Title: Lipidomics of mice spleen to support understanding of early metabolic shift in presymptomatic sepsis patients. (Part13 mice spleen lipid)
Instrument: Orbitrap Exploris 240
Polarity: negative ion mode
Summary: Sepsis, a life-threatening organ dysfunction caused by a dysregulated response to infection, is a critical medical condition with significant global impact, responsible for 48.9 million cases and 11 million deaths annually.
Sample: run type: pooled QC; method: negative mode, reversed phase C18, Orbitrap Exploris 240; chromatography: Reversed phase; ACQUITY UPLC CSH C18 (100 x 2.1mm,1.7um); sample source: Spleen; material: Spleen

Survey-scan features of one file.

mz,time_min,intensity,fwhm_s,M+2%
914.009,5.18,8.9e4,5,-
769.502,5.19,3.0e5,5,-
544.173,5.19,1.1e5,5,92
755.114,5.26,1.2e5,3,-
756.115,5.26,9.7e4,3,-
840.008,5.27,2.2e5,5,-
838.011,5.27,1.8e5,5,-
824.544,5.28,1.8e5,6,-
832.113,5.28,1.6e5,5,-
893.007,5.28,8.9e4,5,-
203.087,5.29,4.4e5,5,-
876.037,5.29,1.9e5,5,-
901.038,5.29,1.4e5,5,66
895.082,5.29,1.2e5,7,53
632.493,5.29,1.2e5,5,-
834.111,5.29,1.0e5,5,-
201.071,5.29,9.6e4,5,-
833.034,5.30,2.4e5,5,86
928.014,5.30,1.8e5,5,77
789.144,5.31,4.3e5,5,47
802.121,5.31,3.1e5,5,76
831.112,5.31,2.6e5,6,-
815.141,5.31,1.9e5,5,64
653.088,5.31,1.2e5,5,-
904.113,5.31,1.0e5,5,-
729.178,5.31,1.0e5,9,-
232.915,5.31,9.6e4,8,-
903.116,5.31,9.5e4,6,-
227.495,5.31,9.0e4,6,-
745.550,5.32,5.0e5,6,-
203.074,5.32,1.3e5,7,-
218.817,5.32,1.1e5,11,-
969.462,5.32,1.0e5,4,-
638.833,5.32,1.0e5,17,-
839.505,5.33,2.4e5,5,-
901.476,5.33,1.5e5,6,-
489.829,5.33,1.0e5,42,-
416.074,5.33,9.1e4,68,-
907.537,5.34,1.0e5,7,-
848.545,5.36,2.0e5,13,-
828.479,5.36,9.9e4,6,35
893.155,5.42,5.2e5,5,79
956.151,5.42,1.7e5,6,74
1028.049,5.42,1.6e5,5,103
842.127,5.42,1.6e5,5,47
803.105,5.42,1.4e5,5,63
931.130,5.42,1.4e5,6,43
748.513,5.42,1.3e5,13,-
929.132,5.42,1.2e5,6,-
785.179,5.42,1.1e5,5,73
820.072,5.42,9.2e4,7,-
814.039,5.43,4.7e5,5,62
812.041,5.43,3.4e5,5,-
1007.148,5.43,2.6e5,6,74
845.078,5.43,1.1e5,5,80
884.051,5.43,1.1e5,14,-
1020.018,5.43,9.1e4,5,64
871.548,5.51,1.1e5,6,-
297.869,5.52,1.0e5,75,-
1055.463,5.52,8.9e4,5,-
832.513,5.53,3.8e5,7,-
925.505,5.53,2.2e5,5,17
987.475,5.53,1.6e5,5,-
993.491,5.53,9.9e4,5,-
888.061,5.54,6.0e5,5,57
806.135,5.54,4.3e5,5,56
798.529,5.54,3.2e5,7,14
894.084,5.54,1.4e5,7,-
789.144,5.54,1.3e5,5,53
868.003,5.55,5.6e5,5,-
779.115,5.55,4.5e5,5,91
893.086,5.55,1.1e5,5,-
876.038,5.55,1.0e5,5,-
928.014,5.55,9.4e4,5,95
870.001,5.56,6.3e5,5,52
797.533,5.56,1.2e5,7,-
299.866,5.61,1.1e5,75,-
209.834,5.66,1.8e5,77,-
1020.019,5.66,1.1e5,8,71
249.978,5.67,6.8e5,3,-
215.868,5.67,5.4e5,49,-
205.840,5.67,5.1e5,77,-
239.949,5.67,4.8e5,3,-
1038.077,5.67,4.6e5,3,81
221.025,5.67,4.5e5,47,-
225.897,5.67,4.2e5,3,-
1028.049,5.67,3.8e5,5,109
229.920,5.67,3.6e5,17,-
217.866,5.67,3.3e5,77,-
352.853,5.67,3.0e5,3,-
231.917,5.67,2.2e5,36,-
303.939,5.67,1.8e5,77,-
313.968,5.67,1.8e5,18,-
229.874,5.67,1.7e5,49,-
241.946,5.67,1.5e5,3,-
305.936,5.67,1.4e5,56,-
307.936,5.67,1.2e5,3,-
205.988,5.67,1.1e5,3,-
482.811,5.67,1.0e5,5,-
239.903,5.67,9.8e4,51,-
349.944,5.67,9.6e4,20,-
420.841,5.67,9.5e4,3,-
1009.134,5.68,3.0e5,7,61
308.908,5.68,1.1e5,77,-
893.155,5.69,5.5e5,7,69
1007.148,5.69,2.7e5,7,-
951.521,5.69,2.1e5,7,15
502.138,5.69,2.0e5,72,-
956.153,5.69,1.5e5,6,68
1013.490,5.69,1.2e5,7,-
257.819,5.71,2.2e5,77,-
876.566,5.71,1.6e5,13,-
504.135,5.71,1.3e5,48,-
259.816,5.71,9.2e4,67,-
221.842,5.72,5.1e5,78,-
833.518,5.72,3.2e5,7,15
821.533,5.73,2.6e5,6,18
492.109,5.73,1.7e5,39,97
942.547,5.73,1.2e5,11,-
866.449,5.73,9.4e4,5,-
743.138,5.74,3.0e5,5,52
760.492,5.74,2.6e5,6,14
255.822,5.74,2.3e5,77,-
797.533,5.74,2.0e5,7,-
859.112,5.74,1.1e5,7,67
789.144,5.74,1.1e5,5,-
804.479,5.74,1.0e5,7,-
892.531,5.74,8.9e4,7,-
774.528,5.75,5.4e5,9,12
829.115,5.75,5.1e5,6,55
810.507,5.75,4.1e5,6,17
838.011,5.75,3.5e5,5,109
848.039,5.75,3.2e5,5,89
857.131,5.75,2.3e5,5,-
858.069,5.75,1.1e5,4,36
790.145,5.75,1.1e5,5,-
863.163,5.76,1.7e5,6,68
817.157,5.76,1.0e5,5,-
558.189,5.76,9.8e4,6,-
818.158,5.76,9.2e4,5,33
952.050,5.77,1.0e5,5,94
223.839,5.81,1.1e5,76,-
207.837,5.83,4.8e5,77,-
1007.148,5.83,3.9e5,8,-
931.130,5.83,1.9e5,7,49
956.150,5.83,1.8e5,7,-
929.132,5.83,1.7e5,7,-
930.133,5.83,1.7e5,7,-
219.892,5.83,1.5e5,76,-
958.150,5.83,1.4e5,8,-
1030.047,5.84,5.6e5,6,38
1028.049,5.84,4.8e5,6,-
803.105,5.84,3.5e5,8,66
1018.020,5.84,2.0e5,7,-
1038.078,5.84,2.0e5,6,73
1009.129,5.85,4.7e5,7,74
1020.018,5.85,2.5e5,7,61
733.549,5.86,3.0e5,7,10
957.151,5.86,1.5e5,7,-
782.040,5.87,2.2e5,5,26
770.013,5.87,1.4e5,5,63
768.016,5.87,1.1e5,5,-
769.148,5.88,6.5e5,5,41
778.044,5.88,4.9e5,5,105
788.073,5.88,3.1e5,5,74
859.533,5.89,5.1e5,7,17
900.575,5.89,1.1e5,7,-
808.513,5.91,4.9e5,11,-
769.502,5.92,1.1e5,6,-
909.549,5.94,2.0e5,6,-
939.160,5.94,1.1e5,5,75
758.497,5.95,5.7e5,7,-
873.564,5.96,1.4e5,7,-
888.061,5.97,3.2e5,7,58
831.112,5.97,1.3e5,5,67
802.121,5.97,1.1e5,7,-
806.135,5.98,4.7e5,6,61
876.038,5.98,9.8e4,5,-
868.532,6.00,1.4e5,7,-
263.889,6.03,1.6e5,47,-
221.889,6.03,1.3e5,75,-
210.950,6.05,6.3e5,79,-
346.018,6.05,1.5e5,32,-
204.974,6.05,1.5e5,47,-
512.166,6.05,1.2e5,10,-
252.997,6.05,1.2e5,47,-
953.122,6.05,9.9e4,5,90
256.955,6.06,5.5e5,79,-
299.002,6.06,2.8e5,71,-
261.892,6.06,2.4e5,76,-
341.049,6.07,3.0e5,80,-
893.554,6.07,1.0e5,7,-
746.168,6.08,5.9e5,7,49
854.042,6.08,5.5e5,4,-
493.242,6.08,3.5e5,50,-
828.562,6.08,2.7e5,6,-
1048.505,6.08,1.5e5,8,-
818.153,6.08,1.5e5,5,-
846.011,6.08,1.3e5,4,-
723.146,6.08,1.3e5,4,-
